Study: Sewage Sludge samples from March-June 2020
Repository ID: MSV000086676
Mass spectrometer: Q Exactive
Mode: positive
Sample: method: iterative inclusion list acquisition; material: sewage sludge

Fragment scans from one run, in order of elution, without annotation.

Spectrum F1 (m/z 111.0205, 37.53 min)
mz_values = { 55.055, 69.071, 78.995, 87.005, 88.005, 97.010, 106.015, 111.021 };
intensity_values = { 3, 8, 7, 3, 43, 100, 19, 11 };

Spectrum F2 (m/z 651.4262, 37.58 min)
mz_values = { 148.990, 349.145, 351.160, 353.177, 369.170, 370.192, 371.187, 651.425 };
intensity_values = { 2, 2, 12, 16, 10, 2, 100, 40 };

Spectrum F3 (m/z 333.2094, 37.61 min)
mz_values = { 58.066, 59.069, 91.055, 92.058, 240.268, 241.271, 333.209 };
intensity_values = { 42, 6, 100, 41, 20, 46, 2 };

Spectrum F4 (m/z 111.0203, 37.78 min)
mz_values = { 55.055, 69.071, 78.995, 87.005, 88.005, 97.010, 106.015, 111.021 };
intensity_values = { 4, 16, 9, 4, 44, 100, 20, 12 };

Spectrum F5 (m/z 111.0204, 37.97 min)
mz_values = { 55.055, 67.055, 69.071, 78.995, 78.999, 83.086, 87.005, 88.005, 97.010, 106.015, 111.021 };
intensity_values = { 17, 2, 83, 8, 2, 3, 3, 47, 100, 22, 12 };

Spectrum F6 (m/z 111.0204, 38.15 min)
mz_values = { 55.055, 69.071, 78.995, 79.000, 87.004, 88.005, 97.010, 106.015, 111.021 };
intensity_values = { 2, 11, 5, 2, 2, 31, 100, 24, 6 };

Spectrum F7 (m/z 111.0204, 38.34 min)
mz_values = { 69.071, 78.995, 88.005, 97.010, 106.015, 111.021 };
intensity_values = { 5, 4, 31, 100, 23, 7 };

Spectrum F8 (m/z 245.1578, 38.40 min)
mz_values = { 57.071, 84.975, 92.012, 161.064, 245.159 };
intensity_values = { 17, 11, 21, 40, 100 };

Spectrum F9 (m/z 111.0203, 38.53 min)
mz_values = { 69.071, 78.995, 88.005, 97.010, 106.015, 111.021 };
intensity_values = { 6, 4, 47, 100, 21, 7 };

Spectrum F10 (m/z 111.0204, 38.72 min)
mz_values = { 69.071, 78.995, 79.000, 88.005, 97.010, 106.015, 111.021 };
intensity_values = { 3, 6, 2, 44, 100, 20, 7 };

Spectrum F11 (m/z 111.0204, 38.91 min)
mz_values = { 69.071, 78.995, 87.005, 88.005, 97.010, 106.015, 111.021 };
intensity_values = { 5, 7, 2, 45, 100, 25, 10 };

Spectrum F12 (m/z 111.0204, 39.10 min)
mz_values = { 69.071, 78.995, 79.000, 87.005, 88.005, 97.010, 106.015, 111.021 };
intensity_values = { 4, 5, 3, 2, 44, 100, 22, 7 };

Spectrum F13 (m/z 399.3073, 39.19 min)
mz_values = { 55.957, 57.071, 63.902, 82.083, 296.294, 310.284, 399.307 };
intensity_values = { 3, 4, 3, 3, 43, 6, 100 };

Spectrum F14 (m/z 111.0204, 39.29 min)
mz_values = { 69.071, 78.995, 79.000, 88.005, 97.010, 106.015, 111.021 };
intensity_values = { 3, 4, 2, 47, 100, 23, 9 };

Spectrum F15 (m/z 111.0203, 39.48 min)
mz_values = { 69.071, 78.995, 79.000, 88.005, 97.010, 106.015, 111.021 };
intensity_values = { 3, 5, 3, 44, 100, 18, 8 };

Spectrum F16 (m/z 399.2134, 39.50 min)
mz_values = { 57.071, 71.086, 71.980, 219.064, 275.126, 296.294, 310.282, 382.731, 399.214 };
intensity_values = { 12, 15, 6, 25, 6, 97, 24, 7, 100 };

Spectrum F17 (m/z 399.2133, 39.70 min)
mz_values = { 57.071, 71.086, 102.972, 139.034, 296.294, 310.282, 319.887, 347.713, 399.217 };
intensity_values = { 19, 10, 8, 9, 100, 20, 9, 9, 82 };

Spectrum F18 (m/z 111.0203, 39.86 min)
mz_values = { 69.071, 78.995, 79.000, 88.005, 97.010, 106.015, 111.021 };
intensity_values = { 4, 4, 3, 45, 100, 20, 6 };

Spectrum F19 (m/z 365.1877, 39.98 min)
mz_values = { 57.071, 89.060, 92.013, 243.068, 279.104, 281.120, 283.135, 297.116, 299.129, 301.146, 319.156, 324.161, 337.166, 342.171 };
intensity_values = { 8, 13, 6, 6, 16, 11, 8, 12, 38, 38, 100, 13, 25, 20 };

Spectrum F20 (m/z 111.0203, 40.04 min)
mz_values = { 69.071, 78.995, 88.005, 97.010, 106.015, 111.021 };
intensity_values = { 5, 4, 33, 100, 24, 6 };

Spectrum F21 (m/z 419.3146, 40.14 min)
mz_values = { 57.071, 71.086, 85.102, 138.173, 149.023, 289.138, 294.835, 340.156 };
intensity_values = { 54, 100, 37, 7, 84, 7, 7, 7 };

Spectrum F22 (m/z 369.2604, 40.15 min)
mz_values = { 57.071, 128.108, 172.049, 178.063, 222.158, 249.751, 273.231, 324.326, 369.260 };
intensity_values = { 4, 5, 5, 4, 5, 6, 5, 23, 100 };

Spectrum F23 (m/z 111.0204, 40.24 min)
mz_values = { 69.071, 78.995, 88.005, 97.010, 106.015, 111.021 };
intensity_values = { 3, 3, 37, 100, 20, 6 };

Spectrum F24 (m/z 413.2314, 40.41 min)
mz_values = { 70.991, 77.949, 182.059, 188.983, 242.095, 301.106, 329.172, 413.231 };
intensity_values = { 4, 4, 5, 5, 14, 9, 10, 100 };

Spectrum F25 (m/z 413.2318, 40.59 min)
mz_values = { 82.991, 195.028, 233.080, 242.094, 289.142, 301.108, 310.310, 329.172, 375.307, 413.231 };
intensity_values = { 4, 22, 61, 24, 23, 18, 5, 6, 6, 100 };

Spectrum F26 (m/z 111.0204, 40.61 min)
mz_values = { 78.995, 87.004, 88.005, 97.010, 106.015, 111.021 };
intensity_values = { 4, 2, 44, 100, 23, 5 };

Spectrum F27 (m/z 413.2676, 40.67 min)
mz_values = { 69.071, 138.939, 177.018, 188.982, 195.029, 233.080, 242.094, 287.126, 289.143, 301.107, 310.306, 345.206 };
intensity_values = { 9, 4, 4, 8, 31, 100, 10, 5, 57, 13, 6, 4 };

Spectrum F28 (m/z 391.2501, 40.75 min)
mz_values = { 57.071, 71.086, 85.065, 85.102, 88.970, 106.980, 130.980, 148.990, 149.023, 167.001, 167.034, 168.124, 279.127, 344.816 };
intensity_values = { 27, 32, 3, 4, 11, 3, 18, 100, 97, 72, 8, 2, 3, 2 };

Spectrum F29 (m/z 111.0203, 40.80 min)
mz_values = { 69.071, 78.995, 88.005, 97.010, 106.015, 111.021 };
intensity_values = { 3, 4, 43, 100, 21, 6 };

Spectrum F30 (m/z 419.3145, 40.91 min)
mz_values = { 53.003, 57.071, 71.086, 85.102, 149.023, 236.980, 286.238 };
intensity_values = { 7, 62, 100, 52, 95, 5, 5 };

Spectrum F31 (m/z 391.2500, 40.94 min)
mz_values = { 57.071, 71.086, 85.065, 85.102, 88.970, 92.013, 130.980, 148.990, 149.023, 165.885, 167.001, 167.033, 279.127, 327.322 };
intensity_values = { 29, 27, 5, 3, 12, 2, 12, 100, 87, 2, 66, 7, 5, 2 };

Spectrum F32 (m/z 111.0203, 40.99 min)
mz_values = { 69.071, 78.995, 88.005, 97.010, 106.015, 111.021 };
intensity_values = { 3, 5, 44, 100, 22, 8 };

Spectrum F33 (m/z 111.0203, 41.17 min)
mz_values = { 69.071, 78.995, 79.000, 88.005, 97.010, 106.015, 111.021 };
intensity_values = { 3, 3, 2, 44, 100, 21, 6 };

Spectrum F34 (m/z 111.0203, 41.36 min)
mz_values = { 69.071, 78.995, 79.000, 88.005, 97.010, 106.015, 111.021 };
intensity_values = { 3, 5, 3, 47, 100, 23, 7 };

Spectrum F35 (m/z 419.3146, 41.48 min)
mz_values = { 57.071, 60.021, 71.086, 85.102, 92.011, 118.076, 149.023, 386.984 };
intensity_values = { 65, 5, 93, 46, 11, 5, 100, 5 };

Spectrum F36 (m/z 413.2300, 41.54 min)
mz_values = { 63.947, 189.127, 237.131, 242.095, 301.106, 321.355, 413.228 };
intensity_values = { 7, 22, 8, 9, 15, 9, 100 };

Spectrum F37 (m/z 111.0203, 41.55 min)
mz_values = { 69.071, 78.995, 79.000, 88.005, 97.010, 106.015, 111.021 };
intensity_values = { 3, 3, 3, 28, 100, 26, 6 };

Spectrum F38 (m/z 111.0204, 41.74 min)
mz_values = { 69.071, 78.995, 88.005, 97.010, 106.015, 111.021 };
intensity_values = { 3, 4, 35, 100, 29, 6 };

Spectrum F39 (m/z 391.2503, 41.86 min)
mz_values = { 57.071, 71.086, 85.102, 88.970, 89.060, 148.990, 149.023, 167.001, 167.033, 286.865, 381.942 };
intensity_values = { 21, 20, 5, 5, 8, 38, 100, 27, 9, 3, 3 };

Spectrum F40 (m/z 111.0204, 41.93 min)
mz_values = { 69.071, 78.995, 79.000, 88.005, 97.010, 106.015, 111.021 };
intensity_values = { 4, 4, 2, 43, 100, 21, 6 };

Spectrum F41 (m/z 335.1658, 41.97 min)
mz_values = { 53.917, 67.055, 82.948, 85.076, 142.147, 149.023, 248.056, 255.067, 283.113, 331.135, 333.151, 335.166 };
intensity_values = { 3, 5, 4, 4, 5, 8, 5, 9, 5, 13, 26, 100 };

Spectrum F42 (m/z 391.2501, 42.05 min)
mz_values = { 57.071, 71.086, 85.065, 85.102, 88.970, 89.060, 130.980, 133.086, 148.990, 149.023, 167.001, 167.034, 195.122, 279.125 };
intensity_values = { 35, 36, 4, 7, 8, 12, 14, 3, 76, 100, 54, 9, 3, 4 };

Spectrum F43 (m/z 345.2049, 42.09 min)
mz_values = { 96.996, 151.039, 163.038, 181.049, 203.069, 219.101, 219.123, 221.080, 236.197, 275.163, 345.204 };
intensity_values = { 4, 3, 12, 19, 6, 100, 4, 4, 2, 19, 17 };

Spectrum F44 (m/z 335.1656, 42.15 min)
mz_values = { 134.157, 149.023, 198.816, 201.205, 215.053, 255.065, 283.115, 331.135, 333.150, 335.166 };
intensity_values = { 3, 15, 3, 2, 5, 3, 5, 7, 30, 100 };

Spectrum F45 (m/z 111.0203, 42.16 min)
mz_values = { 55.055, 69.071, 78.995, 88.005, 92.010, 97.010, 106.015, 111.021 };
intensity_values = { 5, 18, 8, 39, 3, 100, 19, 12 };

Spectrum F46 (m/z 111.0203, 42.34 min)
mz_values = { 69.071, 78.995, 88.005, 97.010, 106.015, 111.021 };
intensity_values = { 2, 4, 33, 100, 25, 6 };

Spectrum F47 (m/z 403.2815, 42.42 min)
mz_values = { 57.071, 73.029, 140.988, 147.121, 171.138, 179.799, 295.128, 403.282 };
intensity_values = { 19, 5, 2, 2, 100, 2, 2, 22 };

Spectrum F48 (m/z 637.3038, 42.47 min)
mz_values = { 57.071, 83.050, 147.117, 227.046, 228.783, 239.045, 299.832, 337.022, 393.083, 469.117, 525.178, 574.442, 581.242, 637.303 };
intensity_values = { 27, 33, 21, 9, 9, 13, 9, 70, 38, 21, 50, 8, 98, 100 };

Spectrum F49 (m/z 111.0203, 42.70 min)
mz_values = { 69.071, 78.995, 88.005, 97.010, 106.015, 111.021 };
intensity_values = { 3, 4, 38, 100, 19, 6 };

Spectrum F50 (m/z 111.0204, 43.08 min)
mz_values = { 69.071, 78.995, 88.005, 97.010, 106.015, 111.021 };
intensity_values = { 3, 5, 43, 100, 19, 7 };

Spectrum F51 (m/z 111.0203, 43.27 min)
mz_values = { 69.071, 78.995, 78.999, 88.005, 97.010, 106.015, 111.021 };
intensity_values = { 3, 4, 2, 42, 100, 21, 7 };

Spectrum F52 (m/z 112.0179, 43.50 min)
mz_values = { 79.997, 88.005, 89.002, 97.010, 98.008, 107.013 };
intensity_values = { 3, 3, 39, 8, 100, 20 };

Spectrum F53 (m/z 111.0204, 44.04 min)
mz_values = { 57.936, 69.071, 78.995, 79.000, 88.005, 97.010, 106.015, 111.021 };
intensity_values = { 3, 3, 5, 2, 45, 100, 21, 7 };

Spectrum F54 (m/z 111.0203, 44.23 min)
mz_values = { 78.995, 79.000, 88.005, 97.010, 106.015, 111.021 };
intensity_values = { 4, 3, 41, 100, 20, 8 };

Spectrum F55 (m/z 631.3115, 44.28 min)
mz_values = { 83.011, 92.012, 179.104, 194.127, 199.854, 209.114, 225.092, 240.115, 285.113, 293.805, 357.046, 367.191, 404.666, 631.311 };
intensity_values = { 14, 5, 8, 18, 4, 5, 25, 6, 9, 4, 5, 8, 4, 100 };

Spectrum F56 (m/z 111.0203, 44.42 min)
mz_values = { 69.070, 78.995, 88.005, 97.010, 106.015, 111.021 };
intensity_values = { 2, 3, 41, 100, 20, 6 };

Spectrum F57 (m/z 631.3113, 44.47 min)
mz_values = { 83.011, 165.088, 169.080, 194.128, 209.116, 225.091, 240.116, 285.115, 330.222, 367.190, 631.312 };
intensity_values = { 11, 5, 4, 15, 6, 27, 5, 6, 5, 6, 100 };

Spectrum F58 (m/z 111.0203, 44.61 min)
mz_values = { 78.995, 88.005, 97.010, 106.015, 111.021 };
intensity_values = { 4, 45, 100, 19, 7 };

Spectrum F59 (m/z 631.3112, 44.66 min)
mz_values = { 83.011, 92.012, 154.015, 165.090, 175.996, 179.105, 194.127, 200.057, 209.115, 225.091, 240.116, 285.113, 367.192, 631.312 };
intensity_values = { 16, 5, 3, 4, 3, 7, 17, 3, 7, 17, 3, 6, 4, 100 };

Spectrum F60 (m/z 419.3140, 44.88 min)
mz_values = { 53.003, 57.071, 71.086, 85.102, 95.086, 113.096, 127.148, 137.060, 149.023, 167.034 };
intensity_values = { 3, 62, 99, 52, 2, 4, 4, 2, 100, 4 };
